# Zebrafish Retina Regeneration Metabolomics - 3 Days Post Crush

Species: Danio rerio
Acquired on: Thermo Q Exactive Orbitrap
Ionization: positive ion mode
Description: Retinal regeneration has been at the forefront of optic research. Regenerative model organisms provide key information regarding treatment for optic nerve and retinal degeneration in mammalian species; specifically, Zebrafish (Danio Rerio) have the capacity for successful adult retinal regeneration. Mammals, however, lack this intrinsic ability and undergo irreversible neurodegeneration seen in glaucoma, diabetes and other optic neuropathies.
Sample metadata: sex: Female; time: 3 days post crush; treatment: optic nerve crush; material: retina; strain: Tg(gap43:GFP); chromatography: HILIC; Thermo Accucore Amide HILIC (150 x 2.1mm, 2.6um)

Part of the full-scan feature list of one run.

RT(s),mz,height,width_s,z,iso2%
235,194.165,2.5e6,9,1,-
235,135.114,9.1e5,7,-,-
235,205.118,4.2e5,6,-,-
235,70.066,2.8e5,8,-,-
235,154.109,2.8e5,5,-,-
235,135.003,2.2e5,26,-,-
235,409.040,1.9e5,5,-,-
235,250.080,1.9e5,6,-,-
235,513.809,1.9e5,4,-,-
235,274.201,1.4e5,6,-,-
236,134.118,2.3e6,8,1,-
236,228.098,1.9e6,7,1,-
236,339.141,1.4e6,6,1,-
236,134.071,1.1e6,5,-,-
236,599.390,1.0e6,9,1,-
236,102.092,7.7e5,18,-,-
236,314.091,7.0e5,8,1,-
236,209.128,4.8e5,9,-,-
236,134.033,3.7e5,8,-,-
236,85.065,3.2e5,6,-,-
236,113.048,3.1e5,7,-,-
236,455.188,2.8e5,7,-,-
236,295.165,2.5e5,7,-,-
236,292.067,2.1e5,13,-,-
236,286.151,1.5e5,8,-,-
236,200.138,1.4e5,5,-,-
237,165.090,3.1e6,6,1,-
237,223.094,1.1e6,6,-,-
237,496.178,1.1e6,7,1,-
237,221.140,7.4e5,7,-,-
237,600.329,6.6e5,7,1,-
237,494.324,4.8e5,6,-,-
237,138.091,3.5e5,14,-,-
237,218.092,2.6e5,9,-,-
237,253.180,2.5e5,174,-,-
237,562.343,2.1e5,14,-,-
237,400.146,2.0e5,10,-,-
237,149.070,1.9e5,4,-,-
237,214.155,1.8e5,5,-,-
237,162.149,1.7e5,6,-,-
237,402.113,1.6e5,5,-,-
238,132.102,1.2e6,12,-,-
238,206.067,3.9e5,16,-,-
238,168.113,2.9e5,5,-,-
238,134.081,2.2e5,9,-,-
238,285.134,1.8e5,6,-,-
238,122.099,1.5e5,30,-,-
238,172.097,1.5e5,8,-,-
238,113.060,1.5e5,52,-,-
238,581.132,1.4e5,4,-,-
239,137.043,9.9e5,5,-,-
239,334.156,7.9e5,28,1,-
239,137.043,7.6e5,10,-,-
239,185.165,2.3e5,7,-,-
239,225.081,1.5e5,15,-,-
239,182.129,1.4e5,5,-,-
240,111.056,2.2e6,25,-,-
240,193.108,2.0e6,5,1,9
240,137.048,1.4e6,12,-,-
240,575.124,7.8e5,13,1,-
240,584.334,7.5e5,8,1,-
240,582.319,5.7e5,6,1,-
240,492.158,4.9e5,7,1,-
240,103.062,4.2e5,5,-,-
240,584.356,2.5e5,13,2,-
240,628.382,2.4e5,10,-,-
240,606.369,2.4e5,13,2,-
240,119.035,2.2e5,7,-,-
240,566.308,1.7e5,7,-,-
240,518.323,1.6e5,8,-,-
240,187.108,1.4e5,7,-,-
241,524.371,1.9e6,6,1,-
241,142.086,5.3e5,20,-,-
241,371.142,4.9e5,5,-,-
241,567.136,2.8e5,10,-,-
241,122.071,2.8e5,5,-,-
241,263.100,2.5e5,7,-,-
241,264.188,2.3e5,4,-,-
241,207.113,2.1e5,7,-,-
241,401.130,2.1e5,8,-,-
241,271.095,2.0e5,13,-,-
241,130.061,1.7e5,9,-,-
241,398.142,1.4e5,5,-,-
242,137.043,1.8e6,9,-,-
242,224.078,1.6e6,15,-,-
242,161.092,1.0e6,6,-,-
242,382.147,5.0e5,12,-,-
242,468.308,4.9e5,7,-,-
242,318.181,4.3e5,6,-,-
242,146.067,3.2e5,5,-,-
242,314.146,2.8e5,18,-,-
242,330.227,2.4e5,4,-,-
242,574.313,1.9e5,7,-,-
242,91.114,1.6e5,6,-,-
242,222.149,1.4e5,6,-,-
242,73.029,1.4e5,13,-,-
244,143.118,1.9e6,7,1,-
244,270.085,8.5e5,12,-,-
244,560.298,6.5e5,7,1,-
244,127.087,6.2e5,6,-,-
244,110.035,4.2e5,5,-,-
244,281.161,3.7e5,7,-,-
244,185.128,3.6e5,6,-,-
244,272.124,3.6e5,6,-,-
244,129.066,3.5e5,27,-,-
244,278.107,2.7e5,20,-,-
244,624.387,2.6e5,8,-,-
244,85.077,2.4e5,7,-,-
244,304.248,2.0e5,24,-,-
244,700.345,1.6e5,10,-,-
244,99.056,1.4e5,6,-,-
244,157.097,1.4e5,13,-,-
245,138.043,3.0e6,13,1,-
245,176.096,1.5e6,6,2,-
245,452.177,1.5e6,6,1,-
245,122.071,5.3e5,5,-,-
245,542.288,5.1e5,7,1,-
245,279.170,4.6e5,8,-,-
245,598.313,3.8e5,8,1,-
245,212.110,3.3e5,5,-,-
245,513.267,3.0e5,6,-,-
245,547.251,2.0e5,5,-,-
245,133.049,2.0e5,9,-,-
245,172.119,1.9e5,7,-,-
245,628.884,1.7e5,10,-,-
246,335.146,1.1e6,6,1,-
246,102.055,2.3e5,6,-,-
246,288.095,1.7e5,5,-,-
246,716.340,1.6e5,27,-,-
246,538.277,1.6e5,6,-,-
247,154.097,1.6e6,6,1,-
247,245.186,1.3e6,9,1,-
247,421.134,6.9e5,8,-,-
247,152.051,3.9e5,14,-,-
247,119.035,3.5e5,7,-,-
247,152.076,3.4e5,4,-,-
247,311.117,3.1e5,5,-,-
247,443.116,3.0e5,6,-,-
247,152.036,2.4e5,6,-,-
247,152.007,2.4e5,12,-,-
247,375.127,2.3e5,9,-,-
247,538.349,2.1e5,8,-,-
247,650.395,1.7e5,9,2,-
248,744.218,1.1e6,7,1,-
248,458.093,1.0e6,7,1,-
248,427.264,8.1e5,4,3,-
248,640.393,5.0e5,5,2,-
248,396.235,4.8e5,6,-,-
248,235.108,4.1e5,7,-,-
248,130.086,3.7e5,7,-,-
248,246.145,3.3e5,4,-,-
248,148.097,3.3e5,5,-,-
248,544.303,2.9e5,7,-,-
248,320.951,2.3e5,4,-,-
248,69.686,1.9e5,7,-,-
248,204.077,1.6e5,4,-,-
248,176.103,1.6e5,37,-,-
248,284.099,1.5e5,14,-,-
248,303.096,1.5e5,5,-,-
248,151.098,1.5e5,5,-,-
249,241.203,2.2e6,3,-,-
249,88.076,8.2e5,20,-,-
249,191.103,6.7e5,8,-,-
249,173.140,5.2e5,10,-,-
249,163.123,5.2e5,26,-,-
249,256.209,4.8e5,6,-,-
249,397.261,4.8e5,4,-,-
249,320.700,4.1e5,4,-,-
249,182.104,3.2e5,5,-,-
249,85.029,2.1e5,6,-,-
249,197.115,2.0e5,20,-,-
249,491.796,1.9e5,8,-,-
249,178.035,1.5e5,51,-,-
249,151.049,1.4e5,8,-,-
250,196.094,2.0e6,9,1,-
250,135.030,1.4e6,6,-,-
250,343.199,6.4e5,4,2,-
250,514.256,4.9e5,5,1,-
250,685.390,3.0e5,9,-,-
250,146.118,3.0e5,7,-,-
250,265.115,2.6e5,12,-,-
250,672.408,1.8e5,10,-,-
250,145.133,1.7e5,13,-,-
250,272.160,1.7e5,6,-,-
250,179.107,1.6e5,192,-,-
250,365.028,1.5e5,8,-,-
251,210.110,2.3e6,8,1,-
251,270.192,1.9e6,6,1,-
251,304.103,1.5e6,8,1,-
251,341.062,1.1e6,6,1,-
251,614.309,8.3e5,19,1,-
251,110.035,7.8e5,9,-,-
251,756.254,7.0e5,5,1,-
251,175.036,6.7e5,8,-,-
251,326.085,6.6e5,7,-,-
251,454.155,6.5e5,5,1,-
251,558.282,6.1e5,8,1,-
251,331.199,3.7e5,5,-,-
251,151.123,3.3e5,6,-,-
251,191.010,2.8e5,8,-,-
251,127.063,2.3e5,6,-,-
251,694.422,2.0e5,9,-,-
251,468.959,1.7e5,13,-,-
252,176.071,8.8e5,6,-,-
252,196.108,8.4e5,6,1,-
252,315.204,6.0e5,4,2,-
252,347.157,5.2e5,5,-,-
252,69.687,4.9e5,7,-,-
252,374.157,4.8e5,5,-,-
252,151.087,3.4e5,5,-,-
252,172.108,2.1e5,5,-,-
252,244.144,2.1e5,5,-,-
252,188.128,1.8e5,7,-,-
252,142.097,1.7e5,20,-,-
252,588.256,1.6e5,16,-,-
253,482.287,3.3e5,6,-,-
253,239.175,2.1e5,4,-,-
253,162.149,1.5e5,5,-,-
254,181.133,1.2e6,6,1,-
254,483.634,2.4e5,7,3,-
255,216.105,2.1e6,5,-,-
255,113.071,3.0e5,6,-,-
255,498.310,2.3e5,10,3,-
255,329.133,2.2e5,5,-,-
255,512.985,2.0e5,6,3,-
255,172.144,2.0e5,5,-,-
255,488.240,1.9e5,7,-,-
255,171.113,1.6e5,9,-,-
255,179.114,1.6e5,4,-,-
255,287.218,1.4e5,4,-,-
256,560.298,9.0e5,8,1,-
256,304.212,8.6e5,6,1,-
256,94.066,8.5e5,8,-,-
256,419.774,5.8e5,3,-,-
256,146.980,4.4e5,9,-,-
256,237.134,3.2e5,4,-,-
256,124.097,1.5e5,93,-,-
256,560.154,1.4e5,5,-,-
257,138.066,1.1e6,6,-,-
257,144.982,1.0e6,10,-,-
257,333.116,1.0e6,7,1,-
257,474.225,8.0e5,6,1,-
257,195.124,5.9e5,5,-,-
257,616.324,5.3e5,14,-,-
257,281.106,5.0e5,5,-,-
257,289.166,2.4e5,4,-,-
257,450.148,2.0e5,4,-,-
257,355.098,1.8e5,6,-,-
257,513.809,1.8e5,7,2,-
257,163.039,1.6e5,51,-,-
257,342.875,1.6e5,6,-,-
257,183.064,1.5e5,9,-,-
257,278.145,1.5e5,5,-,-
257,196.021,1.4e5,4,-,-
258,180.069,1.9e6,4,-,-
258,150.074,1.4e6,4,-,-
258,90.092,1.2e6,8,-,-
258,193.097,1.0e6,7,1,-
258,116.082,5.9e5,6,-,-
258,546.246,4.6e5,6,-,-
258,150.072,3.7e5,4,-,-
258,562.241,2.3e5,7,-,-
258,464.168,1.9e5,7,-,-
258,282.192,1.7e5,4,-,-
258,120.095,1.6e5,5,-,-
258,148.087,1.6e5,4,-,-
258,527.661,1.5e5,7,-,-
258,154.072,1.5e5,8,-,-
259,161.092,2.6e6,5,1,-
259,144.066,1.4e6,5,-,-
259,74.061,9.7e5,8,-,-
259,196.206,6.1e5,14,-,-
259,271.178,4.4e5,6,-,-
259,102.055,4.4e5,4,-,-
259,140.093,3.4e5,5,-,-
259,204.134,3.4e5,42,-,-
259,383.074,3.0e5,4,-,-
259,618.267,3.0e5,6,-,-
259,130.050,2.9e5,5,-,-
259,454.256,2.4e5,4,-,-
259,634.335,2.3e5,7,-,-
259,204.049,2.2e5,5,-,-
259,286.107,2.2e5,5,-,-
259,123.067,1.7e5,5,-,-
259,304.176,1.7e5,4,-,-
259,232.129,1.5e5,6,-,-
259,169.058,1.4e5,4,-,-
260,441.787,2.5e6,7,2,-
260,294.861,9.6e5,6,3,-
260,300.180,4.6e5,6,-,-
260,180.113,3.7e5,4,-,-
260,361.092,3.7e5,6,-,-
260,574.277,3.2e5,8,-,-
260,198.106,2.9e5,4,-,-
260,311.117,2.9e5,5,-,-
260,368.173,2.0e5,4,-,-
260,135.054,1.9e5,5,-,-
260,355.132,1.8e5,4,-,-
260,220.108,1.7e5,7,-,-
260,462.224,1.7e5,4,-,-
260,162.076,1.7e5,4,-,-
260,238.085,1.5e5,6,-,-
261,154.097,3.1e6,5,-,-
261,235.119,2.4e6,4,-,-
261,302.196,1.7e6,10,1,-
261,518.251,1.0e6,5,-,-
261,630.303,7.3e5,10,1,-
261,425.003,6.7e5,5,-,-
261,202.033,6.4e5,6,-,-
261,124.076,5.7e5,6,-,-
261,440.977,5.5e5,4,-,-
261,381.039,4.9e5,4,-,-
261,548.225,4.7e5,4,-,-
261,403.021,4.4e5,4,-,-
261,420.178,3.7e5,4,-,-
261,504.235,3.0e5,4,-,-
261,359.057,2.3e5,4,-,-
261,138.122,2.3e5,48,-,-
261,307.122,2.2e5,5,-,-
261,440.240,2.2e5,5,-,-
261,576.220,1.9e5,5,-,-
261,173.128,1.7e5,5,-,-
261,186.122,1.7e5,6,-,-
262,184.073,2.0e6,6,-,-
262,223.996,1.7e6,5,-,-
262,293.191,1.5e6,6,-,-
262,156.051,1.2e6,5,-,-
262,632.319,8.7e5,8,1,-
262,258.108,6.9e5,5,-,-
262,140.082,6.8e5,3,-,-
262,217.988,6.8e5,5,-,-
262,276.217,6.1e5,4,-,-
262,239.970,5.9e5,5,-,-
262,174.019,4.8e5,4,-,-
262,260.075,4.3e5,4,-,-
262,646.298,3.4e5,8,1,-
262,244.085,3.0e5,3,-,-
262,281.955,2.6e5,3,-,-
262,263.142,1.8e5,4,-,-
263,198.062,2.3e6,6,-,-
263,217.097,1.2e6,4,-,-
263,250.190,8.4e5,5,-,-
263,168.113,3.2e5,4,-,-
263,304.165,3.1e5,4,-,-
264,116.107,2.0e6,8,-,-
264,162.149,2.1e5,5,-,-
264,211.996,1.7e5,4,-,-
267,207.207,7.7e5,6,-,-
267,104.706,3.6e5,9,-,-
267,992.487,1.7e5,8,-,-
268,417.234,6.8e5,7,-,-
268,148.060,3.9e5,18,-,-
268,789.607,3.7e5,10,-,-
268,87.733,3.4e5,7,-,-
268,103.514,3.2e5,8,-,-
268,87.732,2.8e5,7,-,-
268,87.730,2.7e5,9,-,-
268,87.734,2.6e5,7,-,-
268,87.729,2.0e5,9,-,-
268,87.730,1.8e5,8,-,-
269,334.113,1.1e6,8,-,-
269,316.102,7.7e5,7,-,-
269,338.050,3.2e5,8,-,-
269,348.129,2.9e5,5,-,-
269,366.139,2.7e5,12,-,-
269,635.672,2.1e5,8,-,-
270,220.083,2.8e6,6,1,-
270,221.170,1.1e6,3,-,-
270,434.193,7.8e5,3,-,-
270,107.053,4.2e5,7,-,-
270,578.235,2.3e5,4,-,-
270,88.076,2.1e5,6,-,-
271,239.090,9.1e5,6,-,-
271,170.028,3.4e5,6,-,-
272,389.253,1.5e6,4,3,-
272,146.060,1.3e6,3,1,-
272,583.377,8.5e5,4,2,-
272,90.092,8.0e5,6,-,-
272,340.047,2.5e5,8,-,-
272,265.154,2.4e5,5,-,-
272,713.066,2.3e5,6,-,-
272,446.053,1.9e5,6,-,-
273,148.133,1.3e6,6,-,-
273,561.221,4.7e5,4,-,-
273,522.209,4.5e5,9,1,-
273,200.988,4.5e5,8,-,-
273,444.056,2.0e5,5,-,-
273,221.113,1.8e5,5,-,-
273,336.053,1.5e5,4,-,-
273,711.069,1.5e5,5,-,-
273,96.922,1.4e5,6,-,-
274,159.092,2.3e6,5,1,-
274,146.060,2.2e6,4,1,-
274,132.081,1.3e6,6,-,-
274,206.094,8.3e5,6,-,-
274,118.065,8.1e5,4,-,-
274,144.081,7.9e5,6,-,-
274,473.149,6.1e5,6,-,-
274,130.065,5.1e5,6,-,-
274,203.081,4.7e5,4,-,-
